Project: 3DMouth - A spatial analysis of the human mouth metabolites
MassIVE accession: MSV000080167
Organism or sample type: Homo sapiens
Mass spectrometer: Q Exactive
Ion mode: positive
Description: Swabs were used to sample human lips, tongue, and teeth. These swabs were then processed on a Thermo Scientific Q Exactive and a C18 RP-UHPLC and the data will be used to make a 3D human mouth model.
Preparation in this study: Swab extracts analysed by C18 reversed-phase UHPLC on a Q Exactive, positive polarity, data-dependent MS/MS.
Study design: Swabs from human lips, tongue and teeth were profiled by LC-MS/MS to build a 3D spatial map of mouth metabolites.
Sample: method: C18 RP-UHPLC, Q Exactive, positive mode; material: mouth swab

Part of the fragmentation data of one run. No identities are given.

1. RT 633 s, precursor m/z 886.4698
mz, Abund
103.0757, 999
147.1015, 173
89.0602, 102
95.0164, 60
147.0471, 58
225.0425, 46
133.0859, 45
104.0792, 44
91.0580, 41
299.0612, 40
227.0223, 32
117.0916, 31

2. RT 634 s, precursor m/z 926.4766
mz, Abund
103.0757, 999
147.1014, 167
89.0602, 115
95.0164, 67
147.0470, 66
133.0858, 56
299.0609, 52
225.0432, 52
87.0445, 50
104.0801, 42
91.0577, 40
117.0924, 34

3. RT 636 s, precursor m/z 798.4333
mz, Abund
103.0757, 999
147.1013, 170
89.0601, 116
95.0173, 72
147.0471, 66
133.0859, 59
91.0579, 54
225.0426, 52
104.0802, 45
87.0445, 42
299.0604, 41
167.0549, 36
145.0693, 30

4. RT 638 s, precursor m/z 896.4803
mz, Abund
103.0757, 999
147.1034, 191
89.0602, 103
147.0470, 70
95.0164, 68
133.0860, 62
225.0426, 50
91.0587, 47
104.0803, 45
87.0454, 43
299.0613, 42
167.0554, 36

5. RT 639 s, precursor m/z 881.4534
mz, Abund
103.0757, 999
147.1015, 218
89.0611, 100
95.0174, 77
147.0490, 69
225.0427, 68
104.0804, 63
91.0579, 59
133.0878, 55
299.0615, 48
167.0557, 45
87.0455, 44
117.0926, 35
191.0764, 34

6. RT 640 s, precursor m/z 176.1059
mz, Abund
135.0791, 999
134.0713, 585
176.1055, 551
82.0531, 279
95.0608, 218
94.0530, 183
136.0862, 165
93.0452, 103
136.0742, 93
108.0686, 86
161.0820, 78
122.0714, 77
153.0895, 70
110.0716, 61
120.0558, 59
137.0821, 58
149.0817, 56
83.0608, 54
97.0764, 52
148.0867, 45
109.0766, 45
107.0608, 43

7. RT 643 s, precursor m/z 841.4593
mz, Abund
103.0757, 999
147.1015, 196
89.0602, 124
95.0173, 72
133.0877, 66
104.0802, 55
147.0491, 55
299.0616, 55
225.0426, 49
91.0588, 39
167.0578, 36
87.0455, 36
145.0697, 34

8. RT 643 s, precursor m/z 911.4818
mz, Abund
103.0757, 999
147.1014, 191
89.0602, 105
133.0859, 66
225.0464, 65
147.0490, 60
104.0790, 54
95.0164, 52
87.0445, 45
299.0617, 44
91.0587, 36
145.0695, 35

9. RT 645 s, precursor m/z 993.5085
mz, Abund
103.0757, 999
147.1015, 196
89.0603, 124
95.0162, 63
133.0861, 58
147.0490, 57
225.0461, 48
104.0803, 48
87.0453, 33
447.3536, 32

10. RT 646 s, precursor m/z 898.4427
mz, Abund
103.0757, 999
147.1036, 174
89.0612, 100
104.0805, 53
95.0171, 48
225.0457, 48
309.2818, 38

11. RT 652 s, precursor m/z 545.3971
mz, Abund
200.2371, 999
270.3150, 223
201.2405, 160
271.3191, 56
200.2117, 32

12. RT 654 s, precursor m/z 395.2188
mz, Abund
174.9903, 999
331.1779, 926
189.0059, 832
349.1881, 779
173.0106, 707
130.1590, 611
177.0081, 564
367.1991, 473
116.9724, 451
158.9971, 395
351.1845, 378
116.9848, 354
330.8243, 307
203.0242, 297
333.1788, 294
170.9976, 256
332.1849, 247
191.0239, 247
191.0040, 245
185.0134, 236
145.0177, 227
181.0545, 218

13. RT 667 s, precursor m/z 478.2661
mz, Abund
155.0701, 999
433.2068, 910
217.1086, 122
389.1871, 109
173.0820, 107
250.9442, 99
111.0455, 89
232.9299, 86
84.9608, 84
339.9632, 80
255.2833, 79
119.1602, 70
82.0095, 70
119.0210, 68
91.0541, 63

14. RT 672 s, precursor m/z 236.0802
mz, Abund
213.9223, 999
236.0802, 523
155.0701, 372
201.9229, 231
214.0855, 228
169.9327, 223
163.0299, 201
183.9119, 184
203.9383, 179
231.9333, 123
173.0810, 102
219.9325, 92
113.9652, 91
214.9260, 90
84.9610, 82
172.0591, 65
193.1002, 64
124.0479, 61
181.0409, 61
185.9303, 60
156.0758, 55
111.0454, 53

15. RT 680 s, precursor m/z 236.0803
mz, Abund
213.9223, 999
236.0803, 330
169.9325, 259
155.0701, 231
203.9384, 221
183.9147, 197
231.9328, 196
201.9258, 196
173.0806, 124
214.0851, 102
219.9327, 97
163.0275, 88
111.0442, 81
214.9254, 77
113.9651, 67
213.8926, 65
193.1001, 61
226.8973, 50
185.9301, 48
129.0557, 43
84.9607, 41
217.1082, 34

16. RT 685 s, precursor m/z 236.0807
mz, Abund
213.9223, 999
236.0803, 267
169.9327, 242
201.9223, 225
155.0701, 225
183.9120, 216
203.9380, 200
231.9331, 170
163.0281, 80
173.0832, 79
219.9328, 77
214.9265, 70
193.1001, 64
217.1103, 58
185.9304, 51
111.0457, 51
218.1136, 48
214.0881, 47
226.8964, 44
174.0863, 44
83.0503, 42
155.9772, 41

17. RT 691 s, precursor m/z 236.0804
mz, Abund
213.9224, 999
169.9328, 258
201.9257, 241
203.9414, 214
236.0803, 208
155.0702, 198
231.9369, 172
183.9121, 171
173.0833, 117
219.9330, 109
214.0892, 79
163.0276, 77
214.9233, 77
111.0457, 66
193.0999, 63
185.9299, 47
213.8934, 47
217.1098, 42

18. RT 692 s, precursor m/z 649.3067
mz, Abund
155.0701, 999
217.1100, 354
173.0831, 222
111.0450, 99
217.0907, 77
465.0575, 69
149.0051, 62
156.0755, 61
330.0901, 60
117.8911, 51

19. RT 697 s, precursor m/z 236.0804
mz, Abund
213.9223, 999
236.0802, 231
169.9327, 209
201.9256, 200
231.9367, 182
155.0702, 180
203.9382, 170
183.9120, 139
163.0278, 87
214.0889, 63
173.0832, 62
214.9268, 61
219.9366, 55
193.1003, 50
111.0456, 50
185.9301, 41
217.1102, 33

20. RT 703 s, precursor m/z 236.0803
mz, Abund
213.9223, 999
169.9326, 219
236.0802, 209
155.0700, 203
201.9225, 197
203.9382, 185
231.9328, 159
183.9118, 149
219.9331, 102
163.0275, 88
214.9259, 75
173.0810, 59
214.0891, 57
185.9302, 50
111.0457, 47
156.0763, 37
193.1002, 36
84.9611, 34
217.1100, 32

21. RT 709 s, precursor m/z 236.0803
mz, Abund
213.9224, 999
236.0802, 287
169.9329, 273
155.0701, 265
183.9120, 197
201.9224, 196
203.9383, 155
231.9330, 148
219.9332, 108
173.0814, 93
163.0273, 86
214.9222, 72
214.0858, 71
111.0456, 64
185.9304, 58
159.0685, 34

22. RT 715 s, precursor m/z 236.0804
mz, Abund
213.9223, 999
236.0800, 276
169.9328, 243
201.9255, 231
155.0722, 211
203.9413, 200
231.9368, 170
183.9119, 169
163.0278, 86
214.9228, 81
219.9336, 80
214.0888, 67
173.0810, 63
111.0456, 60
185.9298, 47
193.0995, 45
217.1097, 43
84.9609, 37
159.0686, 32

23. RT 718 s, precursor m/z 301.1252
mz, Abund
301.1252, 999
251.8880, 189
254.8519, 76
224.9005, 61
155.0724, 53
256.8547, 50
205.7862, 44
84.9609, 43
254.8905, 42
173.0826, 41
113.8855, 41
219.8767, 41
260.8405, 39
87.8717, 38
